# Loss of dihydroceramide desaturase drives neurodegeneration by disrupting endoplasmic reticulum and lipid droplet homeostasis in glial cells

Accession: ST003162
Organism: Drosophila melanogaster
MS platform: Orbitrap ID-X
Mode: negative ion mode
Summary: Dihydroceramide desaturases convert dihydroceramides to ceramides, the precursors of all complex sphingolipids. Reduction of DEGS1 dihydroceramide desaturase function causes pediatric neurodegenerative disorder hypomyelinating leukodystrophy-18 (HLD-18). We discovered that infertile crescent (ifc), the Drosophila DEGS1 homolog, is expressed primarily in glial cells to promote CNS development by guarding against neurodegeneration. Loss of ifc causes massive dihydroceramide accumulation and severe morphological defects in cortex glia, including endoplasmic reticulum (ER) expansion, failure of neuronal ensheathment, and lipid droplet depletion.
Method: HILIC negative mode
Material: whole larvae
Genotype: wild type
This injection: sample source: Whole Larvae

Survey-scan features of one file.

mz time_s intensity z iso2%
204.642 50 4.5e5 2 -
202.066 50 3.1e5 - -
807.499 50 2.4e5 1 -
227.202 51 8.9e7 1 1
225.186 51 6.0e7 1 1
255.233 51 2.5e7 1 1
253.218 51 2.1e7 1 1
362.244 51 1.4e7 1 2
281.249 51 1.3e7 1 1
279.233 51 6.6e6 1 2
283.264 51 6.2e6 1 2
190.627 51 1.1e6 - -
382.260 51 1.0e6 1 -
202.070 51 1.0e6 - -
241.217 51 9.4e5 1 -
277.217 51 5.9e5 1 -
178.120 51 4.6e5 - -
410.291 51 4.0e5 1 -
384.275 51 3.8e5 1 -
269.249 51 3.6e5 - -
191.634 51 3.5e5 - -
211.170 51 3.4e5 - -
202.089 51 2.9e5 - -
251.202 51 2.4e5 - -
202.068 51 4.0e5 - -
157.123 52 2.4e6 - -
199.171 52 1.9e7 1 1
213.186 52 9.8e6 1 1
170.611 52 5.0e6 2 -
177.112 52 4.3e6 - -
169.603 52 1.3e6 - -
202.084 52 8.8e5 - -
197.155 52 8.6e5 1 -
239.202 52 6.4e5 - -
209.191 52 5.7e5 1 -
202.065 52 5.2e5 - -
173.489 52 5.0e5 - -
223.171 52 4.6e5 - -
164.105 52 2.6e5 - -
805.491 52 2.5e5 1 -
202.090 52 2.4e5 - -
156.067 52 2.4e5 - -
191.128 52 2.2e5 - -
241.181 52 2.1e5 - -
354.228 53 3.8e7 1 1
342.228 53 1.0e7 1 -
340.212 53 7.6e6 1 -
356.244 53 5.1e6 1 2
328.213 53 2.3e6 - -
207.175 53 1.3e6 1 -
200.057 53 8.7e5 1 31
339.204 53 3.8e5 - -
128.035 53 3.1e5 - -
368.244 53 2.8e5 1 -
717.483 53 2.4e5 1 -
334.213 53 2.0e5 - -
353.220 53 1.1e6 - -
171.139 53 9.0e5 - -
163.076 53 3.1e5 - -
173.488 53 2.9e5 - -
185.155 53 2.4e5 - -
176.611 54 2.2e7 1 -
314.197 54 9.3e6 1 -
157.123 54 6.5e6 1 -
177.619 54 4.1e6 2 -
156.595 54 2.9e6 2 -
163.603 54 1.1e6 - -
202.071 54 9.7e5 - -
143.108 54 8.5e5 - -
329.216 54 4.6e5 - -
146.046 54 3.5e5 - -
709.466 54 3.3e5 1 28
202.087 54 2.7e5 - -
170.105 54 2.3e5 - -
833.522 55 2.1e5 - -
129.056 55 1.2e6 1 -
597.306 55 7.2e5 1 -
595.290 55 7.2e5 1 -
326.197 55 5.7e5 1 -
522.284 55 3.2e5 1 -
162.595 56 2.8e5 - -
522.286 56 2.5e5 1 -
202.072 56 4.5e5 - -
593.275 56 3.0e5 - -
569.274 56 3.0e5 1 -
187.098 57 8.0e5 1 -
143.108 57 5.3e5 - -
94.981 58 8.7e5 - -
115.076 59 5.1e5 1 -
115.040 59 2.3e5 - -
128.035 59 2.0e5 - -
225.186 60 7.7e6 - -
714.509 60 4.8e5 1 -
686.477 60 3.8e5 - -
712.494 60 3.1e5 1 -
688.493 60 2.5e5 1 15
567.427 60 2.6e5 1 -
202.071 61 2.3e5 - -
202.079 62 4.5e5 - -
91.022 62 2.1e5 - -
